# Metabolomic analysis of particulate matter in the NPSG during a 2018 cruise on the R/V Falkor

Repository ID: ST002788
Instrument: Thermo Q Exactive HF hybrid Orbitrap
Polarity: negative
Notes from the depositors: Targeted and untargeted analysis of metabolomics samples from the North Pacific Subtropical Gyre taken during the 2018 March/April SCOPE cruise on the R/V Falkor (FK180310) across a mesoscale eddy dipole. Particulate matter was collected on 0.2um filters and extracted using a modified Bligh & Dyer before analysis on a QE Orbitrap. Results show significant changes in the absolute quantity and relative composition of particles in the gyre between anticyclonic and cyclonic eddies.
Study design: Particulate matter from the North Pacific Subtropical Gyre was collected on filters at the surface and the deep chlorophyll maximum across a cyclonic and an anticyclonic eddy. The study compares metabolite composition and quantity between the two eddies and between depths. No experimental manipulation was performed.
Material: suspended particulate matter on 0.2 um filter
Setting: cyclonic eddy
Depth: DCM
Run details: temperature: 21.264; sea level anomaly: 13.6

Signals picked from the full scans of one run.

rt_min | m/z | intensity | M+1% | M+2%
2.10 | 127.075 | 1.4e5 | - | -
2.10 | 60.974 | 1.4e5 | - | -
2.10 | 183.066 | 1.2e5 | - | -
2.10 | 243.160 | 9.8e4 | - | -
2.11 | 105.045 | 3.5e5 | - | -
2.11 | 131.035 | 3.5e5 | - | -
2.11 | 293.161 | 1.6e5 | - | -
2.11 | 162.066 | 1.6e5 | - | -
2.11 | 122.035 | 1.3e5 | - | -
2.13 | 129.055 | 5.3e5 | - | -
2.13 | 217.072 | 1.9e5 | - | -
2.13 | 249.098 | 1.3e5 | - | -
2.13 | 114.019 | 1.3e5 | - | -
2.15 | 127.039 | 3.5e5 | - | -
2.15 | 180.958 | 2.0e5 | - | -
2.15 | 111.044 | 1.7e5 | - | -
2.16 | 205.108 | 1.5e5 | - | -
2.16 | 203.056 | 1.3e5 | - | -
2.18 | 227.364 | 2.1e5 | - | -
2.18 | 60.974 | 1.8e5 | - | -
2.18 | 76.990 | 1.7e5 | - | -
2.18 | 84.008 | 1.7e5 | - | -
2.18 | 246.930 | 1.6e5 | - | -
2.18 | 125.060 | 1.3e5 | - | -
2.19 | 261.098 | 1.5e5 | - | -
2.19 | 606.852 | 9.9e4 | - | -
2.19 | 287.151 | 8.9e4 | - | -
2.19 | 122.060 | 7.8e4 | - | -
2.21 | 365.182 | 9.2e4 | - | -
2.21 | 138.019 | 8.8e4 | - | -
2.22 | 120.056 | 4.4e5 | - | -
2.22 | 114.935 | 4.1e5 | - | -
2.22 | 90.970 | 4.1e5 | - | -
2.22 | 148.051 | 2.7e5 | - | -
2.22 | 171.067 | 2.7e5 | - | -
2.22 | 140.965 | 1.7e5 | - | -
2.22 | 199.007 | 1.7e5 | - | -
2.24 | 60.870 | 5.7e5 | - | -
2.24 | 117.055 | 1.6e5 | - | -
2.24 | 247.082 | 1.3e5 | - | -
2.27 | 392.847 | 3.5e5 | - | -
2.27 | 320.716 | 2.2e5 | - | -
2.27 | 75.993 | 1.5e5 | - | -
2.29 | 322.715 | 2.1e5 | - | -
2.29 | 209.045 | 1.3e5 | - | -
2.29 | 229.072 | 1.2e5 | - | -
2.29 | 182.837 | 1.2e5 | - | -
2.29 | 215.129 | 8.2e4 | - | -
2.30 | 60.967 | 2.7e5 | - | -
2.30 | 103.039 | 1.5e5 | - | -
2.30 | 185.045 | 9.8e4 | - | -
2.30 | 169.008 | 9.4e4 | - | -
2.32 | 301.166 | 1.1e5 | - | -
2.33 | 162.959 | 1.6e5 | - | -
2.33 | 188.939 | 1.0e5 | - | -
2.33 | 151.039 | 8.5e4 | - | -
2.36 | 111.019 | 1.2e5 | - | -
2.36 | 227.202 | 9.8e4 | - | -
2.36 | 213.073 | 9.6e4 | - | -
2.38 | 120.056 | 6.7e5 | - | -
2.38 | 130.040 | 6.7e5 | - | -
2.38 | 118.040 | 5.9e5 | - | -
2.38 | 105.045 | 5.7e5 | - | -
2.38 | 134.035 | 5.3e5 | - | -
2.38 | 171.067 | 5.2e5 | - | -
2.38 | 131.035 | 5.0e5 | - | -
2.38 | 157.051 | 4.6e5 | - | -
2.38 | 121.051 | 4.3e5 | - | -
2.38 | 148.051 | 4.2e5 | - | -
2.38 | 123.055 | 4.2e5 | - | -
2.38 | 133.051 | 4.1e5 | - | -
2.38 | 136.051 | 3.9e5 | - | -
2.38 | 150.066 | 3.9e5 | - | -
2.38 | 186.078 | 3.5e5 | - | -
2.38 | 175.061 | 3.5e5 | - | -
2.38 | 163.062 | 3.4e5 | - | -
2.38 | 147.066 | 3.0e5 | - | -
2.38 | 61.027 | 3.0e5 | - | -
2.38 | 68.013 | 2.9e5 | - | -
2.38 | 65.997 | 2.8e5 | - | -
2.38 | 124.051 | 2.6e5 | - | -
2.38 | 146.071 | 2.1e5 | - | -
2.38 | 138.066 | 1.9e5 | - | -
2.38 | 123.044 | 1.4e5 | - | -
2.38 | 166.050 | 1.2e5 | - | -
2.38 | 137.060 | 8.9e4 | - | -
2.39 | 389.183 | 1.3e5 | - | -
2.41 | 60.983 | 6.2e5 | - | -
2.41 | 319.140 | 1.1e5 | - | -
2.42 | 117.091 | 1.2e5 | - | -
2.44 | 65.013 | 3.6e5 | - | -
2.44 | 61.017 | 2.9e5 | - | -
2.44 | 124.998 | 1.2e5 | - | -
2.46 | 60.957 | 3.1e5 | - | -
2.49 | 85.998 | 1.3e5 | - | -
2.53 | 121.028 | 2.3e5 | - | -
2.53 | 199.097 | 1.3e5 | - | -
2.53 | 301.166 | 1.2e5 | - | -
2.53 | 283.119 | 1.0e5 | - | -
2.53 | 117.055 | 9.9e4 | - | -
